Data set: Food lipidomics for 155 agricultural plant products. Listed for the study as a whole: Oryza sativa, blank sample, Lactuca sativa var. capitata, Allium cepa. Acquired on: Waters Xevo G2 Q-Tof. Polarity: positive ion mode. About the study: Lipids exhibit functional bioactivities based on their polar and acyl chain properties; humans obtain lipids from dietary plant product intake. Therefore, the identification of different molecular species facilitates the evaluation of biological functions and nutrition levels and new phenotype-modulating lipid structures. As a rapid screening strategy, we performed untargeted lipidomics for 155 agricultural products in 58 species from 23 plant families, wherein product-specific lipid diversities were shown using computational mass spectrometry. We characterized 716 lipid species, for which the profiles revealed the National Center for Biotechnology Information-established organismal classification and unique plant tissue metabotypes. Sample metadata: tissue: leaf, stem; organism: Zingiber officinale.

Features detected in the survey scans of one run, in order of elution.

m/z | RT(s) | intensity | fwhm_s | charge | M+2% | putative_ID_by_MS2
259.1910 | 138 | 1.8e3 | 4 | - | - |
506.3459 | 140 | 7.4e3 | 5 | 1 | - |
374.3631 | 140 | 6.1e3 | 4 | - | - |
367.2626 | 141 | 1.8e4 | 6 | 1 | - |
444.3096 | 141 | 1.4e4 | 6 | 1 | - | C27H42NO4+
349.2518 | 141 | 3.5e3 | 4 | - | - |
458.3250 | 141 | 1.9e3 | 4 | - | - |
494.3465 | 141 | 5.4e3 | 3 | 1 | - |
343.2631 | 142 | 1.0e4 | 4 | 1 | - |
420.3107 | 142 | 3.9e3 | 2 | 1 | - |
256.2631 | 142 | 2.6e3 | 3 | - | - |
345.2777 | 144 | 1.8e3 | 3 | - | - |
601.4204 | 150 | 4.8e4 | 9 | - | - |
583.4131 | 150 | 1.4e4 | 8 | 1 | 13 |
566.3899 | 150 | 4.4e3 | 8 | - | - |
565.4025 | 150 | 4.4e3 | 8 | - | - |
282.2757 | 150 | 1.7e3 | 6 | - | - |
520.3601 | 152 | 1.3e4 | 4 | 1 | - |
399.2529 | 152 | 3.6e3 | 5 | - | - |
603.4238 | 152 | 2.7e3 | 8 | 1 | - |
602.4251 | 153 | 1.6e4 | 9 | 1 | 3 |
369.2778 | 154 | 5.3e4 | 5 | 1 | 6 |
600.4151 | 154 | 4.4e4 | 10 | - | - |
446.3253 | 154 | 2.8e4 | 5 | 1 | - |
255.1745 | 154 | 4.9e3 | 4 | - | - |
460.3385 | 154 | 2.4e3 | 5 | - | - |
121.0650 | 154 | 2.1e3 | 5 | - | - |
487.3524 | 154 | 2.0e3 | 4 | - | - |
1163.0036 | 154 | 1.7e3 | 4 | - | - |
351.2702 | 155 | 3.2e3 | 10 | - | - |
474.3561 | 155 | 2.0e3 | 5 | - | - |
599.4105 | 155 | 1.8e3 | 11 | - | - |
828.5376 | 156 | 2.6e3 | 6 | - | - |
585.4281 | 158 | 1.8e3 | 7 | - | - |
488.3370 | 159 | 3.5e3 | 6 | 1 | 9 |
282.2218 | 160 | 6.5e3 | 4 | - | - |
601.4230 | 163 | 9.4e4 | 4 | 1 | 9 | C40H57O4+
583.4136 | 163 | 8.3e3 | 5 | - | - |
228.1952 | 163 | 2.7e3 | 4 | - | - |
375.2543 | 163 | 2.3e3 | 5 | - | - |
261.1846 | 165 | 3.2e3 | 4 | 1 | - |
431.3146 | 165 | 8.2e3 | 3 | 1 | 9 |
153.1275 | 166 | 2.3e3 | 5 | - | - |
401.3051 | 167 | 3.3e3 | 3 | 1 | - |
762.4914 | 167 | 2.9e3 | 2 | - | - |
284.2954 | 168 | 4.3e3 | 4 | 1 | - |
284.2931 | 168 | 4.3e3 | 3 | 1 | - |
369.2784 | 170 | 2.6e3 | 3 | - | - |
228.1958 | 171 | 1.9e3 | 2 | - | - |
284.2945 | 171 | 2.0e3 | 3 | - | - |
490.3513 | 172 | 7.7e3 | 2 | 1 | 7 |
433.8006 | 172 | 1.9e3 | 5 | 1 | - |
848.5789 | 174 | 2.5e3 | 6 | 1 | 30 |
427.2821 | 176 | 2.1e3 | 2 | - | - |
812.5433 | 177 | 1.8e3 | 4 | - | - |
824.5529 | 177 | 1.2e4 | 4 | 1 | - |
829.5056 | 177 | 2.9e3 | 4 | 1 | 10 |
490.3540 | 177 | 2.2e3 | 3 | - | - |
611.4666 | 178 | 5.6e3 | 4 | 1 | - |
808.5553 | 178 | 3.7e3 | 5 | - | - |
773.5200 | 178 | 5.3e3 | 3 | 1 | - |
813.5145 | 179 | 4.0e3 | 4 | - | - |
806.5387 | 179 | 2.2e3 | 2 | 1 | - |
445.3311 | 181 | 4.0e4 | 4 | 1 | 6 |
275.2005 | 181 | 2.3e4 | 4 | - | - |
293.2098 | 181 | 7.7e3 | 3 | - | - |
151.0763 | 181 | 7.3e3 | 4 | - | - |
177.0920 | 181 | 4.4e3 | 4 | - | - |
291.1957 | 181 | 4.4e3 | 3 | 1 | - |
153.1278 | 181 | 2.2e3 | 4 | - | - |
600.4172 | 183 | 2.3e4 | 6 | - | - |
601.4237 | 183 | 2.1e4 | 7 | 1 | - |
434.8044 | 184 | 3.0e3 | 9 | 2 | - |
850.5949 | 185 | 7.9e3 | 6 | 1 | 16 |
442.8029 | 185 | 1.9e3 | 10 | - | - |
808.5493 | 186 | 4.6e3 | 8 | 1 | - |
585.4283 | 188 | 6.4e4 | 6 | 1 | 8 |
567.4178 | 188 | 3.0e4 | 5 | 1 | 10 |
391.2835 | 188 | 2.9e4 | 6 | 1 | 3 |
584.4208 | 188 | 2.4e4 | 8 | - | - |
149.0240 | 188 | 1.1e4 | 7 | 1 | - |
167.0346 | 188 | 6.9e3 | 6 | 1 | - |
279.1595 | 188 | 4.7e3 | 9 | - | - |
181.1232 | 188 | 4.0e3 | 7 | - | - |
814.5545 | 188 | 2.7e3 | 6 | - | - |
371.3105 | 191 | 3.6e3 | 6 | - | - |
469.4247 | 192 | 2.8e3 | 3 | 1 | - |
826.5905 | 193 | 6.8e3 | 4 | 1 | 11 |
856.5210 | 193 | 6.6e3 | 3 | 1 | - |
850.5915 | 193 | 4.1e3 | 14 | 1 | - |
422.8044 | 193 | 2.1e3 | 7 | 2 | - |
784.5464 | 193 | 1.1e4 | 3 | 1 | 9 |
430.8004 | 193 | 3.1e3 | 6 | - | - |
617.4389 | 194 | 4.0e3 | 6 | 1 | - |
827.5975 | 195 | 2.7e3 | 2 | - | - |
429.3731 | 195 | 3.1e3 | 3 | - | - |
383.3665 | 196 | 1.5e4 | 4 | 1 | - |
580.4553 | 196 | 7.0e3 | 4 | 1 | 7 |
581.4566 | 196 | 2.4e3 | 4 | 1 | - |
828.5800 | 197 | 4.5e3 | 3 | 1 | - |
